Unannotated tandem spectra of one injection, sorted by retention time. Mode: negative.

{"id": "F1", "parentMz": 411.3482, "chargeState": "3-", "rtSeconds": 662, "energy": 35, "ms2": [[411.3466, 100], [393.3361, 25], [349.3464, 7], [350.9863, 4], [370.9924, 3], [330.9802, 3], [394.3396, 2], [390.9990, 2], [286.9937, 2], [302.9860, 2], [266.9873, 2], [390.9786, 1], [307.0003, 1], [331.0000, 1], [238.9929, 1], [306.9804, 1], [243.0042, 1], [247.0179, 1], [310.9938, 1], [155.9514, 1], [267.0046, 1], [351.0064, 1], [263.0106, 1], [222.9981, 1], [287.0110, 1], [246.9988, 1], [326.9864, 1], [322.9926, 1]]}

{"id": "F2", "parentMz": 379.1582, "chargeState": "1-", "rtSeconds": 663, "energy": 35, "ms2": [[116.9279, 100], [117.9280, 56], [99.9252, 38], [100.9331, 38], [84.9382, 23], [100.9254, 21], [101.9332, 20], [85.9384, 12], [228.9886, 10], [256.9833, 9], [193.0075, 7], [216.9899, 6], [252.9882, 6], [213.0137, 6], [188.9961, 6], [276.9893, 5], [173.0013, 5], [280.9835, 4], [118.9265, 4], [197.0019, 4], [68.9953, 4], [236.9977, 4], [209.0025, 4], [178.9924, 4], [140.9951, 4], [128.9958, 4], [116.9952, 4], [164.9958, 4]]}

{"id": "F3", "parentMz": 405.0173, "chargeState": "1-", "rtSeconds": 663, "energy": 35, "ms2": [[240.9885, 100], [260.9945, 79], [281.0006, 52], [301.0075, 16], [254.9853, 12], [92.9952, 11], [216.9884, 8], [68.9953, 8], [278.9851, 8], [324.9899, 7], [112.9850, 7], [204.9889, 7], [154.9916, 7], [231.0041, 6], [116.9952, 6], [210.9980, 6], [146.9867, 5], [276.9895, 5], [233.0023, 5], [256.9838, 5], [116.9282, 5], [321.0140, 5], [170.9872, 5], [282.9795, 5], [190.9922, 5], [304.9844, 4], [228.9894, 4], [108.9901, 4]]}

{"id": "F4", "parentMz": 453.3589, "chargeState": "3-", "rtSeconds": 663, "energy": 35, "ms2": [[453.3578, 100], [409.3681, 29], [267.2323, 17], [435.3474, 9], [328.9828, 3], [410.3718, 3], [391.3572, 3], [308.9967, 3], [288.9903, 2], [249.2217, 2], [352.9832, 2], [329.0028, 2], [372.9901, 2], [348.9888, 2], [412.9839, 2], [432.9899, 2], [268.9837, 2], [392.9973, 2], [178.2953, 2], [392.9768, 1], [332.9963, 1], [306.9809, 1], [260.9961, 1], [349.0096, 1], [240.9897, 1], [268.2358, 1], [309.0157, 1], [324.9905, 1]]}

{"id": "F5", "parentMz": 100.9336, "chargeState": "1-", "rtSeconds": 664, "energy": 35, "ms2": [[100.9331, 100], [83.9304, 69], [57.0341, 2]]}

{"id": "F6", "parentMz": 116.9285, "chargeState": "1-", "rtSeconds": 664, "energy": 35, "ms2": [[99.9252, 100], [116.9279, 58], [73.0290, 3], [100.9253, 3]]}

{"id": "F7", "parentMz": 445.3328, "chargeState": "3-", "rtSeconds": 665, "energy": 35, "ms2": [[445.3313, 100], [401.3416, 18], [427.3211, 6], [383.3308, 3], [300.9897, 2], [320.9958, 2], [402.3451, 2], [341.0021, 1], [404.9963, 1], [364.9825, 1], [384.9892, 1], [280.9830, 1], [425.0037, 1], [272.9948, 1], [324.9900, 1], [281.0028, 1], [222.1615, 1], [344.9961, 1], [223.1693, 1], [260.9965, 1], [361.0087, 1], [365.0030, 1], [252.9885, 1], [301.0096, 1]]}

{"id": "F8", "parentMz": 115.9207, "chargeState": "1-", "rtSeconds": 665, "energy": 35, "ms2": [[99.9252, 100], [115.9201, 51], [83.9304, 4]]}

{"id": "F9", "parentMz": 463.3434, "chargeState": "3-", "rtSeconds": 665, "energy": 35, "ms2": [[463.3419, 100], [419.3524, 18], [241.1805, 7], [445.3315, 6], [401.3417, 5], [318.9806, 4], [297.2430, 4], [338.9863, 3], [279.0046, 3], [358.9924, 3], [299.0114, 2], [298.9942, 2], [319.0005, 2], [290.9859, 2], [255.0049, 2], [319.0177, 2], [402.9800, 2], [339.0239, 2], [382.9927, 2], [279.2322, 2], [378.9987, 2], [278.9872, 2], [422.9858, 2], [149.6187, 2], [339.0065, 1], [342.9803, 1], [275.0113, 1], [270.9996, 1]]}

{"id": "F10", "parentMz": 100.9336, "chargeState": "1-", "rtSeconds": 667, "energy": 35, "ms2": [[100.9330, 100], [83.9304, 64], [57.0341, 2]]}

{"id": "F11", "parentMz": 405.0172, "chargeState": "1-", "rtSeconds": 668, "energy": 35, "ms2": [[240.9885, 100], [260.9945, 79], [281.0007, 62], [254.9853, 16], [301.0071, 15], [116.9280, 12], [92.9951, 10], [324.9902, 9], [116.9952, 8], [231.0045, 8], [204.9889, 7], [278.9854, 7], [68.9953, 7], [216.9887, 7], [276.9889, 7], [304.9836, 6], [238.9927, 6], [99.9254, 6], [321.0137, 6], [256.9834, 6], [228.9887, 6], [192.9886, 6], [186.9983, 6], [233.0022, 5], [190.9919, 5], [112.9850, 5], [108.9903, 5], [154.9921, 5]]}

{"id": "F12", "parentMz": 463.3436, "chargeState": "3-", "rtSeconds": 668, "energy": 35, "ms2": [[463.3419, 100], [241.1805, 49], [419.3525, 8], [318.9806, 5], [338.9866, 5], [195.1750, 4], [358.9926, 4], [223.1700, 4], [299.0114, 4], [279.0046, 3], [290.9860, 3], [298.9942, 3], [382.9922, 3], [319.0177, 3], [319.0002, 3], [255.0048, 3], [445.3316, 3], [402.9798, 3], [278.9875, 2], [275.0110, 2], [362.9868, 2], [242.1840, 2], [239.1648, 2], [270.9995, 2], [267.1958, 2], [422.9863, 2], [339.0238, 2], [342.9804, 2]]}

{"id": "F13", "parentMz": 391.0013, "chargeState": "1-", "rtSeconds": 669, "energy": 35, "ms2": [[266.9857, 100], [216.9888, 39], [286.9921, 33], [116.9953, 8], [306.9986, 7], [264.9894, 6], [92.9953, 6], [68.9953, 6], [112.9849, 5], [222.9986, 5], [244.9837, 5], [146.9872, 5], [302.9864, 5], [108.9901, 5], [178.9924, 4], [128.9963, 4], [190.9922, 4], [142.9923, 4], [227.0122, 4], [290.9876, 4], [254.9863, 4], [87.0083, 4], [350.9871, 4], [238.9934, 4], [247.0182, 3], [202.9932, 3], [330.9814, 3], [218.9868, 3]]}

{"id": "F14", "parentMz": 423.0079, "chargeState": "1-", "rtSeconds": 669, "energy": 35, "ms2": [[278.9855, 100], [298.9921, 49], [318.9984, 17], [248.9951, 16], [228.9890, 11], [116.9952, 9], [92.9953, 8], [314.9861, 6], [250.9931, 6], [68.9953, 6], [256.9837, 6], [108.9902, 5], [204.9894, 5], [342.9807, 5], [266.9863, 5], [255.0052, 5], [128.9963, 5], [230.9866, 5], [215.0117, 4], [222.9990, 4], [238.9931, 4], [294.9810, 4], [234.9986, 4], [170.9871, 4], [254.9883, 4], [112.9855, 4], [339.0047, 4], [382.9947, 3]]}

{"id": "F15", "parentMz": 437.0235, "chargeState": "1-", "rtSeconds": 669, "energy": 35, "ms2": [[272.9949, 100], [252.9888, 79], [293.0015, 51], [266.9856, 33], [313.0077, 21], [216.9887, 20], [215.1645, 17], [112.9851, 14], [92.9953, 13], [290.9861, 13], [222.9985, 11], [146.9870, 10], [240.9895, 9], [94.9945, 8], [186.9983, 8], [170.9870, 8], [204.9893, 8], [245.0027, 8], [316.9847, 7], [108.9903, 7], [269.0027, 7], [169.1595, 7], [333.0148, 7], [202.9929, 7], [288.9902, 7], [356.9984, 7], [264.9893, 7], [154.9923, 6]]}

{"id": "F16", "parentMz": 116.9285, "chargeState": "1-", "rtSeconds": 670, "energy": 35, "ms2": [[99.9253, 100], [116.9279, 58], [100.9254, 4], [73.0291, 3]]}

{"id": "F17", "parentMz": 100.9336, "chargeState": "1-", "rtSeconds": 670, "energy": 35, "ms2": [[100.9331, 100], [83.9304, 69]]}

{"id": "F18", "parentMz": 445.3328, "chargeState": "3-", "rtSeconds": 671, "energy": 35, "ms2": [[445.3310, 100], [401.3415, 14], [427.3208, 6], [300.9897, 4], [383.3305, 3], [320.9959, 3], [341.0019, 2], [384.9895, 2], [364.9825, 2], [280.9832, 2], [272.9948, 1], [402.3449, 1], [361.0082, 1], [344.9960, 1], [281.0028, 1], [324.9900, 1], [222.1616, 1], [404.9965, 1], [281.0201, 1], [223.1695, 1], [425.0039, 1], [260.9968, 1], [237.0138, 1], [365.0029, 1], [252.9885, 1], [296.9961, 1], [301.0095, 1], [321.0158, 1]]}

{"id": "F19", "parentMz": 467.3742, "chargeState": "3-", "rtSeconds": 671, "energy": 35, "ms2": [[467.3724, 100], [449.3625, 30], [423.3835, 4], [405.3729, 4], [450.3660, 3], [263.2372, 3], [322.9920, 2], [302.9856, 1], [342.9982, 1], [281.2477, 1], [223.1698, 1], [282.9991, 1], [363.0041, 1]]}

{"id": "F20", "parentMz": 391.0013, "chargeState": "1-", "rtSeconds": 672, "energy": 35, "ms2": [[266.9856, 100], [216.9888, 37], [286.9921, 36], [116.9953, 10], [306.9985, 7], [264.9894, 5], [68.9954, 5], [178.9923, 5], [350.9876, 5], [92.9952, 5], [244.9836, 4], [218.9874, 4], [242.9861, 4], [203.0118, 4], [112.9851, 4], [180.9893, 4], [183.0054, 4], [302.9862, 4], [142.9921, 4], [330.9812, 4], [128.9959, 3], [108.9903, 3], [190.9923, 3], [202.9926, 3], [282.9986, 3], [310.9942, 3], [222.9997, 3], [214.9929, 3]]}

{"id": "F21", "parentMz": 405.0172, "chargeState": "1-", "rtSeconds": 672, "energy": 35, "ms2": [[240.9885, 100], [260.9945, 69], [281.0007, 59], [254.9853, 14], [301.0073, 14], [92.9952, 11], [204.9886, 8], [68.9953, 8], [231.0045, 8], [108.9901, 7], [324.9901, 7], [278.9856, 6], [112.9849, 6], [228.9888, 6], [296.9953, 6], [276.9881, 6], [116.9952, 5], [154.9922, 5], [233.0023, 5], [216.9889, 5], [252.9888, 5], [304.9836, 5], [256.9835, 5], [190.9924, 4], [116.9282, 4], [210.9983, 4], [212.9966, 4], [214.9925, 4]]}

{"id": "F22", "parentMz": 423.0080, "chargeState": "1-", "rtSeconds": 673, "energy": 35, "ms2": [[278.9855, 100], [298.9921, 56], [318.9984, 19], [248.9952, 15], [228.9888, 13], [92.9952, 9], [116.9953, 7], [314.9859, 7], [250.9931, 6], [405.3366, 6], [239.0121, 6], [254.9871, 6], [108.9902, 6], [68.9954, 6], [204.9893, 5], [266.9859, 5], [112.9852, 5], [362.9873, 5], [234.9988, 5], [178.9927, 5], [279.9879, 5], [154.9921, 5], [342.9805, 5], [226.9925, 5], [290.9859, 4], [146.9872, 4], [210.9999, 4], [230.9869, 4]]}

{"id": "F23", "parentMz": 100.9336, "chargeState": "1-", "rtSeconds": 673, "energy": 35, "ms2": [[100.9331, 100], [83.9304, 67], [57.0342, 2]]}

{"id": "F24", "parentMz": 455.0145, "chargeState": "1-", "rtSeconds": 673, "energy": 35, "ms2": [[290.9857, 100], [310.9923, 49], [330.9982, 30], [240.9888, 20], [112.9850, 11], [266.9868, 8], [94.9944, 8], [260.9954, 8], [262.9930, 8], [216.9887, 7], [351.0050, 7], [214.9930, 7], [170.9870, 7], [326.9860, 7], [204.9888, 6], [278.9857, 6], [267.0043, 6], [242.9863, 6], [268.9832, 6], [68.9953, 6], [100.9332, 6], [190.9924, 6], [146.9870, 6], [238.9930, 6], [282.9994, 6], [258.9978, 5], [304.9824, 5], [374.9869, 5]]}

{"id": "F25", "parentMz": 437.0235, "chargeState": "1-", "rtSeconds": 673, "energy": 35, "ms2": [[272.9950, 100], [252.9888, 69], [293.0016, 53], [266.9856, 27], [313.0078, 26], [216.9888, 17], [222.9981, 11], [112.9851, 10], [333.0140, 9], [290.9861, 9], [92.9953, 9], [108.9901, 9], [68.9953, 9], [128.9962, 8], [228.9893, 8], [204.9889, 8], [170.9868, 8], [240.9894, 7], [229.0078, 7], [288.9892, 7], [146.9871, 7], [192.9888, 7], [182.9870, 7], [116.9952, 7], [213.1487, 7], [154.9922, 7], [94.9945, 6], [178.9929, 6]]}

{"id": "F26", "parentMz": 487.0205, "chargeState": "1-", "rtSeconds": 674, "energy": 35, "ms2": [[302.9856, 100], [322.9917, 95], [342.9978, 47], [363.0038, 21], [272.9949, 15], [112.9849, 13], [252.9893, 12], [216.9888, 11], [266.9851, 10], [94.9945, 10], [316.9833, 10], [274.9930, 9], [293.0015, 9], [222.9989, 9], [278.9860, 9], [279.0044, 9], [248.9955, 9], [300.9898, 9], [204.9892, 8], [283.0174, 8], [338.9857, 8], [383.0114, 8], [292.9837, 7], [202.9929, 7], [228.9893, 7], [92.9953, 7], [139.1124, 7], [290.9865, 7]]}

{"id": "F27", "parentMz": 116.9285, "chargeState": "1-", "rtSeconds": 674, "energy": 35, "ms2": [[99.9252, 100], [116.9279, 61], [100.9254, 5], [73.0291, 3]]}

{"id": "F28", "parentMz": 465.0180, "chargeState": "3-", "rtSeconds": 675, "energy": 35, "ms2": [[300.9898, 100], [320.9960, 94], [341.0021, 67], [397.2045, 64], [421.3680, 58], [465.0168, 45], [361.0084, 44], [280.9832, 39], [272.9948, 33], [281.0197, 19], [384.9898, 19], [381.0145, 19], [364.9830, 18], [261.0137, 18], [445.0112, 18], [293.0015, 16], [447.3470, 16], [252.9887, 15], [404.9971, 14], [297.2429, 14], [340.9819, 14], [321.0326, 12], [425.0058, 12], [301.0263, 12], [255.0044, 12], [360.9883, 9], [424.9820, 9], [290.9858, 9]]}

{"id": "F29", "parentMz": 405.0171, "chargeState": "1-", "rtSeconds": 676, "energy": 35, "ms2": [[240.9890, 100], [260.9950, 76], [281.0012, 57], [254.9857, 17], [301.0081, 16], [92.9954, 11], [204.9890, 10], [231.0048, 9], [324.9902, 8], [112.9851, 7], [304.9845, 7], [154.9922, 7], [68.9955, 7], [276.9889, 6], [166.9923, 6], [216.9895, 5], [116.9954, 5], [278.9861, 5], [296.9956, 5], [258.9992, 5], [252.9894, 4], [146.9875, 4], [190.9924, 4], [232.9839, 4], [108.9904, 4], [238.9931, 4], [228.9889, 4], [256.9838, 4]]}

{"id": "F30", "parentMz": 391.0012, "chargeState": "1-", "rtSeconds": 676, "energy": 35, "ms2": [[266.9856, 100], [216.9887, 44], [286.9918, 33], [116.9953, 12], [306.9984, 9], [68.9954, 8], [92.9952, 6], [218.9870, 6], [190.9924, 6], [222.9988, 5], [302.9866, 5], [178.9926, 5], [108.9901, 5], [146.9870, 5], [330.9809, 5], [264.9892, 4], [244.9838, 4], [242.9866, 4], [170.9868, 4], [112.9851, 4], [204.9898, 4], [128.9963, 4], [166.9922, 4], [214.9924, 4], [207.0055, 4], [290.9873, 4], [210.9984, 4], [194.9871, 4]]}

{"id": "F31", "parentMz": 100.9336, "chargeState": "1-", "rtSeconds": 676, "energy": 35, "ms2": [[100.9330, 100], [83.9304, 63], [57.0341, 2]]}

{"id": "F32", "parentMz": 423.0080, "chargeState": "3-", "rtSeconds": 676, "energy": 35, "ms2": [[278.9853, 100], [298.9918, 95], [318.9982, 49], [405.3365, 29], [423.0065, 27], [339.0043, 22], [362.9868, 18], [342.9807, 17], [382.9929, 16], [403.0000, 15], [248.9953, 10], [314.9861, 8], [361.3464, 6], [359.0110, 5], [276.9895, 5], [378.3445, 5], [322.9933, 5], [256.9837, 5], [302.9869, 4], [334.9929, 4], [343.0003, 4], [322.9749, 4], [296.9962, 4], [299.9952, 4], [316.9833, 4], [274.9929, 4], [363.0065, 4], [266.9864, 4]]}

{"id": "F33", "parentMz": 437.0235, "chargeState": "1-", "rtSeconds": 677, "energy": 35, "ms2": [[272.9951, 100], [252.9890, 65], [293.0018, 53], [313.0081, 28], [266.9857, 22], [167.1073, 20], [216.9890, 19], [112.9851, 12], [222.9986, 10], [68.9954, 9], [185.1177, 9], [204.9893, 8], [290.9860, 8], [92.9953, 8], [192.9890, 8], [170.9870, 7], [116.9954, 7], [264.9897, 7], [250.9930, 7], [128.9962, 7], [166.9927, 7], [146.9868, 7], [240.9893, 7], [154.9920, 7], [108.9904, 7], [263.0113, 6], [288.9897, 6], [369.1744, 6]]}

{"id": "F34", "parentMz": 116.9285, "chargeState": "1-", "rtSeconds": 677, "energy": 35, "ms2": [[99.9252, 100], [116.9279, 53], [100.9254, 5], [73.0291, 3]]}

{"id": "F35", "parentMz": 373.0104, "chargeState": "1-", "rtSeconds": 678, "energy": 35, "ms2": [[228.9886, 100], [248.9947, 72], [269.0009, 33], [266.9854, 17], [92.9952, 13], [178.9921, 12], [68.9953, 11], [216.9885, 10], [112.9850, 10], [264.9888, 10], [198.9983, 9], [128.9960, 8], [292.9833, 8], [108.9902, 8], [94.9943, 8], [116.9951, 7], [289.0083, 7], [83.9303, 7], [226.9927, 7], [192.9888, 6], [87.0083, 6], [242.9854, 6], [206.9871, 6], [180.9900, 6], [146.9869, 5], [312.9897, 5], [154.9922, 5], [352.9822, 5]]}

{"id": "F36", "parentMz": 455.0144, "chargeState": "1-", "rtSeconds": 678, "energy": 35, "ms2": [[290.9859, 100], [310.9923, 41], [330.9987, 29], [240.9891, 19], [112.9851, 9], [262.9930, 7], [170.9869, 7], [246.9989, 7], [260.9951, 7], [68.9953, 6], [351.0049, 6], [267.0052, 6], [214.9929, 6], [268.9838, 6], [94.9945, 6], [326.9872, 6], [238.9934, 6], [232.9836, 6], [224.9961, 6], [144.9909, 5], [146.9870, 5], [128.9965, 5], [96.9598, 5], [242.9870, 5], [216.9894, 5], [288.9909, 5], [190.9927, 5], [116.9953, 5]]}

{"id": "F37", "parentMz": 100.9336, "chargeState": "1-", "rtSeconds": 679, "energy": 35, "ms2": [[100.9331, 100], [83.9304, 65], [57.0341, 2]]}

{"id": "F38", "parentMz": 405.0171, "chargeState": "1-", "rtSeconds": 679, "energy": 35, "ms2": [[240.9885, 100], [260.9945, 87], [281.0007, 58], [254.9852, 17], [301.0078, 16], [68.9953, 10], [112.9849, 9], [92.9952, 9], [278.9854, 9], [276.9887, 7], [231.0042, 7], [166.9921, 7], [154.9920, 7], [324.9905, 7], [216.9888, 6], [204.9889, 6], [233.0028, 6], [304.9834, 6], [116.9279, 5], [190.9923, 5], [116.9955, 5], [170.9866, 5], [238.9928, 5], [210.9988, 5], [344.9960, 5], [146.9873, 5], [237.0138, 4], [268.9832, 4]]}

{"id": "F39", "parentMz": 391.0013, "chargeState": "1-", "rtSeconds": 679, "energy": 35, "ms2": [[266.9857, 100], [216.9889, 33], [286.9921, 32], [116.9953, 8], [306.9989, 7], [112.9851, 7], [92.9953, 7], [302.9861, 6], [264.9897, 6], [218.9871, 5], [214.9927, 5], [330.9813, 5], [130.9921, 4], [244.9837, 4], [94.9943, 4], [178.9927, 4], [142.9921, 4], [242.9871, 4], [68.9954, 4], [152.9961, 4], [238.9929, 4], [154.9920, 4], [190.9925, 4], [262.9936, 4], [146.9873, 4], [222.9996, 4], [183.0059, 4], [192.9895, 4]]}

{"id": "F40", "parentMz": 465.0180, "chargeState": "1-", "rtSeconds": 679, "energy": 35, "ms2": [[300.9896, 100], [280.9831, 72], [252.9886, 63], [96.9596, 60], [272.9948, 57], [320.9958, 48], [341.0023, 34], [397.2043, 32], [255.0043, 26], [261.0137, 25], [234.9981, 20], [293.0013, 20], [281.0196, 19], [241.0076, 19], [228.9891, 18], [214.9921, 16], [185.1175, 16], [92.9953, 16], [146.9869, 16], [170.9868, 15], [297.2425, 15], [112.9850, 15], [279.2315, 15], [167.1073, 15], [108.9902, 15], [301.0262, 15], [94.9943, 14], [128.9961, 14]]}

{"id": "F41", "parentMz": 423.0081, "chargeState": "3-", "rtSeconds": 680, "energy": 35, "ms2": [[278.9852, 100], [298.9918, 96], [405.3366, 53], [318.9981, 52], [423.0069, 30], [339.0044, 21], [362.9867, 18], [361.3464, 15], [342.9805, 15], [382.9929, 15], [403.0000, 14], [248.9951, 10], [314.9864, 8], [343.0003, 5], [316.9828, 5], [378.3447, 5], [322.9929, 5], [379.3563, 5], [276.9894, 5], [296.9960, 5], [334.9929, 4], [250.9928, 4], [359.0115, 4], [302.9871, 4], [294.9806, 4], [228.9889, 4], [402.9782, 4], [317.0026, 4]]}

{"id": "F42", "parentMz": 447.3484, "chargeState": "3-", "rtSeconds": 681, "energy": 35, "ms2": [[447.3465, 100], [403.3568, 71], [429.3363, 13], [404.3605, 7], [385.3461, 5], [282.9987, 5], [303.0055, 3], [323.0117, 3], [262.9927, 2], [343.0181, 1]]}

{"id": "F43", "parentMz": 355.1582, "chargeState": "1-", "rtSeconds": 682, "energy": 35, "ms2": [[116.9280, 100], [100.9331, 29], [84.9383, 22], [99.9253, 13], [355.1577, 12], [117.9281, 2], [83.9304, 2]]}

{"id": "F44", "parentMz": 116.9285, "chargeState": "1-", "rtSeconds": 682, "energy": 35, "ms2": [[99.9253, 100], [116.9279, 55], [100.9254, 4]]}

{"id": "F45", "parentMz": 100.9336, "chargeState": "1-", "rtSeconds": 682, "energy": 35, "ms2": [[100.9331, 100], [83.9304, 64]]}

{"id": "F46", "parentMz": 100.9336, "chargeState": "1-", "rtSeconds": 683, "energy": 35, "ms2": [[84.9305, 100], [83.9304, 5], [81.8828, 2], [55.9792, 2], [95.9585, 2], [50.9477, 2]]}

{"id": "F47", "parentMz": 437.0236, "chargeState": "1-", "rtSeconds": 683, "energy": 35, "ms2": [[272.9950, 100], [252.9890, 73], [293.0016, 56], [266.9858, 35], [313.0080, 27], [216.9890, 21], [369.1732, 16], [112.9851, 12], [68.9954, 12], [96.9597, 10], [192.9891, 10], [290.9868, 10], [222.9989, 9], [288.9896, 8], [170.9869, 8], [268.9840, 8], [92.9954, 8], [154.9920, 8], [94.9945, 7], [146.9870, 7], [108.9902, 7], [197.0022, 7], [332.9773, 7], [264.9896, 7], [250.9930, 6], [204.9892, 6], [304.9831, 6], [200.9970, 6]]}

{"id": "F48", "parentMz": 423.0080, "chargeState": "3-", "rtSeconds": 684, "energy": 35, "ms2": [[278.9854, 100], [298.9919, 93], [318.9983, 43], [405.3368, 37], [423.0069, 26], [339.0045, 17], [362.9869, 16], [342.9807, 15], [382.9928, 13], [403.0002, 12], [361.3466, 11], [248.9952, 9], [314.9864, 7], [379.3567, 6], [322.9938, 5], [378.3449, 5], [302.9865, 5], [276.9896, 5], [343.0000, 5], [296.9962, 5], [334.9930, 5], [316.9829, 5], [359.0114, 4], [279.9889, 4], [255.0050, 4], [250.9931, 4], [387.2013, 4], [402.9786, 4]]}

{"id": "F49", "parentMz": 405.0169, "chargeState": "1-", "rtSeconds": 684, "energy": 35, "ms2": [[240.9885, 100], [260.9945, 89], [281.0007, 69], [254.9855, 18], [92.9952, 15], [301.0077, 14], [231.0043, 11], [204.9885, 9], [112.9851, 9], [116.9953, 9], [116.9280, 9], [190.9921, 8], [276.9880, 8], [68.9953, 7], [154.9918, 7], [216.9891, 7], [212.9961, 6], [228.9891, 6], [278.9854, 6], [238.9930, 6], [128.9963, 6], [258.9987, 6], [210.9984, 6], [233.0025, 6], [304.9846, 6], [108.9903, 5], [324.9903, 5], [344.9968, 5]]}

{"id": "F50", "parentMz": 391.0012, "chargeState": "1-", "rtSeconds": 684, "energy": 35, "ms2": [[266.9857, 100], [286.9920, 34], [216.9888, 32], [116.9953, 10], [306.9980, 7], [68.9954, 7], [112.9851, 7], [302.9857, 7], [264.9894, 6], [92.9953, 6], [350.9865, 6], [203.0119, 6], [330.9812, 6], [218.9866, 6], [238.9930, 6], [192.9891, 6], [214.9927, 5], [222.9989, 5], [227.0126, 5], [170.9869, 5], [290.9868, 5], [108.9901, 5], [128.9961, 5], [183.0061, 5], [246.9996, 5], [162.9991, 5], [207.0061, 5], [132.9901, 5]]}

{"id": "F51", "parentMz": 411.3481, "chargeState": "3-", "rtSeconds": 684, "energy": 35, "ms2": [[411.3466, 100], [393.3362, 43], [349.3465, 10], [350.9865, 4], [394.3395, 4], [370.9927, 3], [330.9805, 3], [390.9991, 2], [266.9876, 2], [286.9939, 2], [302.9860, 2], [307.0004, 2], [390.9788, 2], [306.9805, 1], [310.9937, 1], [243.0044, 1], [331.0003, 1], [222.9984, 1], [247.0183, 1], [327.0068, 1], [322.9926, 1], [263.0107, 1], [367.3569, 1], [258.9993, 1], [385.1982, 1], [238.9931, 1], [351.0066, 1], [287.0111, 1]]}

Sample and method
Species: Homo sapiens
Acquired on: Thermo Orbitrap Fusion Lumos Tribrid
Run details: material: bone marrow serum; method: reversed-phase negative; clinical group: leukemia, short-term responder to CD19 CAR T therapy; treatment: CD19 CAR T cell therapy; time: day 28 after CAR T infusion; sample source: Bone marrow serum
Project: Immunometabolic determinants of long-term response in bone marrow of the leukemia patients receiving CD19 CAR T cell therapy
